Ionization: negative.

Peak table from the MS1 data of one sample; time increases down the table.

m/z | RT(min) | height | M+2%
762.016 | 1.89 | 5.5e1 | -
565.047 | 1.89 | 4.5e1 | -
338.048 | 1.89 | 4.3e1 | -
593.137 | 1.89 | 3.7e1 | -
687.050 | 1.89 | 3.5e1 | -
764.010 | 1.89 | 1.6e1 | -
637.101 | 1.89 | 1.5e1 | -
633.125 | 1.90 | 8.0e1 | -
631.172 | 1.90 | 7.2e1 | -
635.099 | 1.90 | 6.9e1 | -
703.009 | 1.90 | 4.4e1 | -
180.064 | 1.90 | 4.3e1 | -
1223.319 | 1.90 | 4.1e1 | -
669.072 | 1.90 | 3.2e1 | -
117.014 | 1.90 | 2.1e1 | -
791.235 | 1.90 | 1.8e1 | -
150.043 | 1.90 | 1.6e1 | -
100.039 | 1.90 | 1.1e1 | -
318.072 | 1.91 | 4.1e1 | -
636.089 | 1.91 | 2.0e1 | -
1339.413 | 1.92 | 4.1e1 | -
404.071 | 1.93 | 9.2e1 | -
326.107 | 1.93 | 4.3e1 | -
779.206 | 1.94 | 4.3e1 | -
1242.380 | 1.94 | 2.1e1 | -
178.052 | 1.95 | 3.2e1 | -
516.172 | 1.96 | 3.2e1 | -
816.102 | 1.97 | 1.3e1 | -
186.024 | 1.98 | 1.4e1 | -
102.949 | 1.98 | 1.2e1 | -
343.108 | 2.00 | 1.6e1 | -
386.057 | 2.01 | 7.1e1 | -
666.065 | 2.01 | 1.9e1 | -
1160.833 | 2.01 | 1.4e1 | -
133.049 | 2.04 | 3.1e1 | -
1160.339 | 2.04 | 2.1e1 | -
436.043 | 2.05 | 3.3e1 | -
835.224 | 2.05 | 2.3e1 | -
130.084 | 2.05 | 4.9e1 | -
1314.371 | 2.05 | 1.5e1 | -
306.074 | 2.06 | 3.0e1 | -
1466.476 | 2.06 | 1.6e1 | -
341.105 | 2.07 | 4.2e1 | -
1079.808 | 2.07 | 1.1e1 | -
1385.433 | 2.08 | 1.6e1 | -
1191.367 | 2.09 | 4.1e1 | -
206.989 | 2.12 | 2.0e1 | -
409.115 | 2.15 | 1.1e1 | -
667.077 | 2.16 | 1.3e1 | -
565.047 | 2.16 | 3.0e1 | -
641.159 | 2.16 | 1.3e1 | -
161.042 | 2.19 | 3.8e1 | -
116.930 | 2.21 | 3.1e1 | -
403.001 | 2.21 | 3.0e1 | -
479.044 | 2.21 | 2.2e1 | -
447.991 | 2.21 | 2.0e1 | -
101.023 | 2.21 | 1.8e1 | -
453.950 | 2.22 | 1.5e1 | -
396.024 | 2.23 | 1.7e1 | -
389.970 | 2.25 | 1.5e1 | -
135.046 | 2.25 | 1.4e1 | -
580.143 | 2.27 | 5.2e1 | -
568.135 | 2.27 | 1.1e1 | -
612.149 | 2.27 | 3.5e1 | -
414.977 | 2.27 | 1.1e1 | -
363.038 | 2.28 | 2.5e1 | -
152.900 | 2.28 | 1.2e1 | -
325.105 | 2.29 | 3.0e1 | -
643.111 | 2.30 | 8.0e1 | -
372.046 | 2.30 | 4.1e1 | -
309.112 | 2.30 | 3.4e1 | -
183.010 | 2.30 | 1.2e1 | -
611.135 | 2.31 | 8.8e1 | -
102.948 | 2.31 | 1.5e1 | -
696.038 | 2.31 | 1.3e1 | -
113.024 | 2.32 | 1.2e1 | -
103.920 | 2.32 | 1.1e1 | -
147.063 | 2.33 | 7.8e1 | -
306.074 | 2.33 | 3.4e1 | -
144.046 | 2.34 | 1.9e1 | -
341.103 | 2.35 | 3.7e1 | -
284.124 | 2.35 | 3.3e1 | -
116.928 | 2.39 | 3.3e1 | -
180.063 | 2.39 | 2.8e1 | -
562.991 | 2.39 | 2.6e1 | -
119.048 | 2.40 | 3.9e1 | -
436.034 | 2.40 | 2.5e1 | -
223.059 | 2.40 | 1.1e1 | -
509.047 | 2.41 | 3.0e1 | -
367.074 | 2.42 | 5.5e1 | -
643.118 | 2.43 | 2.0e1 | -
103.054 | 2.43 | 1.9e1 | -
444.126 | 2.43 | 1.8e1 | -
402.996 | 2.44 | 3.2e1 | -
116.926 | 2.44 | 2.6e1 | -
101.024 | 2.44 | 2.5e1 | -
401.991 | 2.45 | 5.6e1 | -
113.021 | 2.45 | 1.8e1 | -
613.136 | 2.45 | 1.4e1 | -
629.133 | 2.45 | 1.3e1 | -
356.987 | 2.46 | 6.2e1 | -
161.046 | 2.46 | 4.6e1 | -
451.073 | 2.46 | 1.2e1 | -
665.064 | 2.47 | 1.3e1 | -
335.130 | 2.48 | 2.5e1 | -
102.948 | 2.48 | 1.3e1 | -
535.068 | 2.49 | 1.6e1 | -
450.054 | 2.49 | 4.3e1 | -
449.105 | 2.49 | 1.8e1 | -
183.014 | 2.50 | 1.4e1 | -
461.043 | 2.52 | 1.4e1 | -
747.019 | 2.54 | 3.9e1 | -
458.938 | 2.54 | 3.6e1 | -
152.893 | 2.55 | 2.9e1 | -
556.908 | 2.55 | 2.2e1 | -
164.071 | 2.55 | 7.5e1 | -
1018.181 | 2.55 | 1.2e1 | -
835.044 | 2.56 | 7.5e1 | -
147.044 | 2.56 | 4.9e1 | -
338.086 | 2.56 | 4.8e1 | -
867.971 | 2.56 | 4.6e1 | -
447.994 | 2.56 | 2.2e1 | -
1277.023 | 2.56 | 1.2e1 | -
778.065 | 2.56 | 1.2e1 | -
485.984 | 2.57 | 9.1e1 | -
813.062 | 2.57 | 9.0e1 | -
423.030 | 2.57 | 6.8e1 | -
837.040 | 2.57 | 5.7e1 | -
866.981 | 2.57 | 5.6e1 | -
814.078 | 2.57 | 3.7e1 | -
1274.026 | 2.57 | 3.3e1 | -
461.026 | 2.57 | 3.2e1 | -
852.017 | 2.57 | 3.1e1 | -
274.989 | 2.57 | 2.7e1 | -
424.022 | 2.58 | 7.2e1 | -
853.018 | 2.58 | 4.6e1 | -
868.992 | 2.58 | 3.5e1 | -
511.030 | 2.58 | 1.8e1 | -
621.874 | 2.58 | 1.6e1 | -
806.089 | 2.58 | 1.1e1 | -
410.026 | 2.59 | 9.2e1 | -
405.600 | 2.59 | 2.1e1 | -
116.926 | 2.60 | 2.3e1 | -
369.092 | 2.60 | 3.2e1 | -
342.072 | 2.60 | 3.0e1 | -
305.970 | 2.60 | 1.2e1 | -
612.146 | 2.61 | 2.1e1 | -
565.033 | 2.62 | 2.1e1 | -
439.943 | 2.63 | 4.5e1 | -
465.957 | 2.64 | 4.1e1 | -
720.038 | 2.64 | 3.6e1 | -
114.057 | 2.64 | 2.5e1 | -
156.063 | 2.64 | 1.5e1 | -
669.097 | 2.65 | 3.5e1 | -
653.129 | 2.65 | 3.0e1 | -
167.033 | 2.65 | 2.3e1 | -
632.147 | 2.65 | 1.7e1 | -
153.015 | 2.66 | 8.8e1 | -
152.010 | 2.66 | 6.9e1 | -
589.041 | 2.66 | 6.7e1 | -
655.107 | 2.66 | 6.3e1 | -
368.992 | 2.66 | 5.6e1 | -
686.066 | 2.66 | 4.5e1 | -
559.089 | 2.66 | 3.6e1 | -
109.029 | 2.66 | 3.2e1 | -
412.975 | 2.66 | 3.2e1 | -
656.085 | 2.66 | 2.9e1 | -
466.977 | 2.66 | 2.4e1 | -
108.021 | 2.66 | 2.3e1 | -
306.074 | 2.66 | 2.0e1 | -
153.019 | 2.66 | 7.5e1 | -
176.075 | 2.66 | 5.3e1 | -
371.006 | 2.66 | 2.9e1 | -
133.050 | 2.66 | 2.3e1 | -
436.044 | 2.66 | 2.0e1 | -
565.055 | 2.66 | 1.9e1 | -
115.041 | 2.66 | 1.8e1 | -
128.070 | 2.66 | 1.6e1 | -
101.026 | 2.67 | 1.5e1 | -
404.009 | 2.68 | 6.7e1 | -
116.929 | 2.68 | 2.6e1 | -
646.194 | 2.69 | 5.1e1 | -
833.298 | 2.69 | 3.4e1 | -
513.171 | 2.69 | 1.8e1 | -
421.134 | 2.71 | 5.5e1 | -
727.192 | 2.71 | 7.6e1 | -
218.104 | 2.71 | 5.9e1 | -
102.946 | 2.71 | 1.3e1 | -
611.135 | 2.72 | 4.9e1 | -
484.149 | 2.74 | 2.5e1 | -
226.036 | 2.75 | 2.4e1 | -
183.018 | 2.75 | 2.0e1 | -
279.955 | 2.76 | 3.8e1 | -
160.041 | 2.76 | 2.6e1 | -
508.095 | 2.76 | 1.9e1 | -
499.159 | 2.77 | 1.6e1 | -
385.076 | 2.77 | 6.8e1 | -
116.927 | 2.78 | 3.0e1 | -
103.919 | 2.79 | 1.1e1 | -
161.079 | 2.81 | 7.2e1 | -
